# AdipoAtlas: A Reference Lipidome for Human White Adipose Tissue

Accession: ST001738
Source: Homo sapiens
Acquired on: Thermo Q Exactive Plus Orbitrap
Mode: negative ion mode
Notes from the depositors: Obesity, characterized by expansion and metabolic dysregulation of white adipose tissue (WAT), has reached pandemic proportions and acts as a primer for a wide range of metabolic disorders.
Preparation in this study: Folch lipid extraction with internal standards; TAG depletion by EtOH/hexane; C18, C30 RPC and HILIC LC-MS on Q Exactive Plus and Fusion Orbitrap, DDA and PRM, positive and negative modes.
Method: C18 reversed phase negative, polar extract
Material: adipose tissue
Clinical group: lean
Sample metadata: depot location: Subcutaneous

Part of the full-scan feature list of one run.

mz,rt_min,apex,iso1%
132.966,27.72,4.4e4,-
282.883,27.73,3.9e5,-
176.869,27.73,3.6e5,-
132.879,27.73,3.0e5,-
240.892,27.73,1.4e5,-
593.814,27.73,1.1e5,-
435.808,27.73,1.0e5,-
178.921,27.73,1.0e5,-
527.824,27.73,1.0e5,-
352.869,27.73,7.5e4,-
374.837,27.73,5.0e4,-
266.910,27.73,4.6e4,-
531.783,27.73,4.6e4,-
324.852,27.73,4.4e4,-
329.879,27.74,2.0e5,-
284.882,27.74,1.9e5,-
225.822,27.74,1.2e5,-
199.921,27.74,1.1e5,-
126.867,27.74,8.9e4,-
551.790,27.74,8.1e4,42
327.881,27.74,4.1e5,-
503.796,27.74,1.5e5,20
635.752,27.74,8.1e4,-
323.853,27.74,4.6e4,-
212.882,27.74,4.6e4,-
161.884,27.75,7.3e4,-
264.849,27.75,5.2e4,-
197.923,27.76,1.9e5,-
437.806,27.76,9.9e4,-
550.791,27.76,8.1e4,-
174.960,27.76,6.3e4,-
373.838,27.76,5.5e4,-
154.924,27.77,5.8e5,3
153.933,27.77,2.6e5,-
288.840,27.77,1.1e5,-
127.924,27.77,1.1e5,-
548.793,27.77,9.0e4,-
335.836,27.77,6.1e4,-
190.866,27.77,5.6e4,-
509.849,27.77,4.1e4,-
395.868,27.78,3.1e5,-
350.871,27.78,1.6e5,-
454.809,27.78,8.5e4,-
290.838,27.78,5.4e4,-
125.926,27.79,2.4e5,-
397.866,27.79,1.4e5,-
333.838,27.79,1.3e5,-
452.811,27.79,8.2e4,-
159.889,27.80,1.2e5,-
266.809,27.80,5.8e4,-
205.878,27.80,5.6e4,-
375.836,27.80,4.7e4,-
105.936,27.80,6.5e4,-
188.868,27.80,5.4e4,-
146.876,27.80,5.0e4,-
178.978,27.81,1.1e6,-
202.799,27.81,1.3e5,-
223.824,27.81,1.3e5,-
130.967,27.82,7.4e4,-
465.854,27.82,5.8e4,-
227.820,27.82,5.2e4,-
159.887,27.83,2.9e5,-
222.911,27.83,5.9e4,-
153.933,27.84,2.2e5,-
176.923,27.84,2.0e5,-
155.931,27.84,1.2e5,-
220.913,27.84,1.0e5,-
205.878,27.84,6.6e4,-
356.827,27.84,6.1e4,-
144.878,27.84,4.7e4,-
571.783,27.84,4.2e4,-
203.879,27.85,1.4e5,-
161.885,27.85,1.1e5,-
210.884,27.85,1.0e5,-
160.897,27.85,6.4e4,-
169.916,27.85,5.7e4,-
401.825,27.88,8.0e4,-
268.807,27.89,4.3e4,-
257.785,27.90,5.8e4,-
259.783,27.91,5.9e4,-
443.823,27.92,4.4e4,-
463.856,27.93,1.3e5,-
163.882,27.93,4.6e4,-
469.812,27.93,4.8e4,-
271.867,27.95,4.8e4,-
205.878,27.96,5.4e4,-
265.911,27.96,4.6e4,-
112.940,27.98,5.8e4,-
390.841,28.00,4.0e4,-
161.888,28.01,5.1e4,-
441.825,28.02,4.6e4,-
238.894,28.04,9.2e4,-
178.978,28.05,1.0e6,-
226.869,28.05,6.8e4,-
531.843,28.05,4.9e4,-
100.905,28.06,6.8e5,-
194.927,28.08,4.0e4,-
339.854,28.11,5.3e4,-
294.857,28.12,4.1e4,-
335.896,28.16,8.3e4,-
178.978,28.17,9.5e5,-
193.851,28.19,4.2e4,-
112.986,28.26,1.0e6,-
333.898,28.27,1.7e5,-
112.986,28.31,1.1e6,-
134.865,28.32,8.5e5,-
272.899,28.32,6.1e4,-
216.909,28.32,9.3e4,-
401.885,28.32,7.5e4,-
288.900,28.32,6.7e4,-
530.455,28.32,4.3e4,-
108.935,28.35,9.9e5,-
112.986,28.38,1.1e6,-
134.865,28.38,8.8e5,-
356.888,28.39,4.1e4,-
112.986,28.42,1.2e6,-
178.978,28.42,1.1e6,-
196.805,28.47,4.7e5,-
236.759,28.47,4.0e5,-
134.865,28.50,1.2e6,-
164.842,28.60,9.0e4,-
196.805,28.61,3.6e5,-
164.842,28.75,6.6e4,-
164.842,28.83,6.9e4,-
164.842,28.96,4.7e4,-
164.842,29.01,4.0e4,-
169.833,29.15,8.0e4,-
164.842,29.16,4.5e4,-
167.837,29.31,9.5e4,-
198.803,29.61,5.9e4,-
198.803,29.66,6.5e4,-
198.803,29.74,5.9e4,-
198.803,30.01,4.6e4,-
198.803,30.10,5.2e4,-
198.803,30.18,4.3e4,-
198.803,30.25,4.2e4,-
198.803,30.33,4.9e4,-
198.803,30.51,4.5e4,-
198.803,30.57,4.5e4,-
198.803,30.76,4.0e4,-
198.803,30.91,4.1e4,-
132.866,32.27,4.5e4,-
